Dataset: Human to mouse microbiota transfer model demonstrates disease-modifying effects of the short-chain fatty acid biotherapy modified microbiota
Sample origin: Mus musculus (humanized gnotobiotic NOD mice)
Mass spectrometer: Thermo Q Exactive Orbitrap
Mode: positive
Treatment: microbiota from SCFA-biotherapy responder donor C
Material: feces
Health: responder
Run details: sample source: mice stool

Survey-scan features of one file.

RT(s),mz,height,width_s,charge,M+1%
498,252.1095,4.3e6,15,-,-
498,258.0798,1.2e6,27,-,-
498,397.1716,1.1e6,23,-,-
499,282.1330,3.5e6,27,-,-
499,254.1143,2.2e6,24,-,-
499,354.2150,1.5e6,17,-,-
499,453.1985,1.2e6,45,-,-
499,151.0619,1.1e6,14,-,-
500,234.1343,4.3e6,27,-,-
500,287.0698,3.1e6,15,-,-
500,302.1371,1.8e6,55,-,-
500,463.1244,1.2e6,52,-,-
500,196.1183,1.1e6,20,-,-
500,178.0738,1.1e6,12,-,-
500,370.1725,1.0e6,8,-,-
501,181.1076,4.6e6,14,-,-
501,145.0863,4.2e6,13,-,-
501,217.1188,3.3e6,26,-,-
501,306.1187,1.5e6,72,-,-
501,163.0970,1.4e6,14,-,-
501,307.2022,1.2e6,35,-,-
501,283.1053,1.2e6,11,-,-
502,352.1992,4.9e6,17,1,20
502,203.0901,4.3e6,15,-,-
502,204.0666,1.3e6,22,-,-
503,246.1340,4.9e6,42,-,-
503,311.1034,4.0e6,18,-,-
503,298.1480,2.9e6,85,-,-
503,182.1182,2.4e6,15,-,-
503,276.1447,2.4e6,39,-,-
503,200.1035,2.1e6,18,-,-
503,171.0850,2.1e6,56,-,-
503,373.2337,1.7e6,42,-,-
503,578.3307,1.6e6,44,-,-
503,261.1450,1.6e6,116,-,-
503,313.1539,1.6e6,12,-,-
503,408.2140,1.5e6,40,-,-
503,350.1363,1.4e6,18,-,-
503,380.1930,1.4e6,15,-,-
503,218.0932,1.2e6,27,-,-
503,409.2147,1.2e6,25,-,-
504,370.1495,2.1e6,66,-,-
504,319.2024,1.2e6,14,-,-
505,274.1409,1.2e6,8,-,-
506,187.0608,1.9e6,16,-,-
506,441.1874,1.3e6,28,-,-
507,260.1611,5.5e6,54,-,-
507,324.1579,4.8e6,93,-,-
507,316.1525,3.7e6,53,-,-
507,178.1071,3.0e6,21,-,-
507,401.1161,2.9e6,14,-,-
507,169.0613,2.1e6,16,-,-
507,287.1609,1.8e6,92,-,-
507,291.1558,1.3e6,22,-,-
507,189.0764,1.2e6,35,-,-
508,154.0503,1.1e6,21,-,-
509,586.1771,3.0e6,20,-,-
509,319.1501,1.9e6,24,-,-
509,386.1449,1.3e6,25,-,-
509,256.0651,1.2e6,26,-,-
509,286.1057,1.2e6,33,-,-
510,226.0828,3.4e6,25,-,-
510,152.0347,2.5e6,13,-,-
510,598.1777,1.4e6,38,-,-
510,181.0867,1.2e6,16,-,-
510,380.1812,1.1e6,16,-,-
510,154.0867,1.1e6,14,-,-
511,243.0870,4.9e6,22,-,-
511,292.1176,2.4e6,13,-,-
511,321.1449,2.2e6,73,-,-
512,239.0756,1.9e6,13,-,-
512,225.0764,1.1e6,37,-,-
513,194.0818,4.7e6,53,-,-
513,250.0944,2.9e6,20,-,-
513,565.1675,2.0e6,15,-,-
513,166.0504,1.9e6,13,-,-
513,209.1291,1.4e6,15,-,-
513,238.0828,1.4e6,22,-,-
513,205.0980,1.3e6,36,-,-
513,339.1910,1.2e6,5,-,-
513,306.1324,1.2e6,14,-,-
514,283.0894,4.5e6,15,2,27
514,335.1239,1.2e6,62,-,-
514,205.1272,1.1e6,36,-,-
514,274.0925,1.1e6,37,-,-
515,304.0976,1.8e6,16,-,-
515,367.1502,1.4e6,36,-,-
515,309.1084,1.2e6,22,-,-
515,280.1404,1.2e6,27,-,-
515,157.0864,1.1e6,38,-,-
515,328.1385,2.3e6,67,-,-
515,232.1084,2.0e6,16,-,-
515,201.1240,1.4e6,48,-,-
515,385.1770,1.1e6,14,-,-
516,268.1289,2.6e6,16,-,-
516,191.0541,2.5e6,14,-,-
516,373.1739,2.5e6,30,-,-
516,315.1706,1.4e6,12,-,-
516,330.1548,1.3e6,46,-,-
516,243.1067,1.1e6,11,-,-
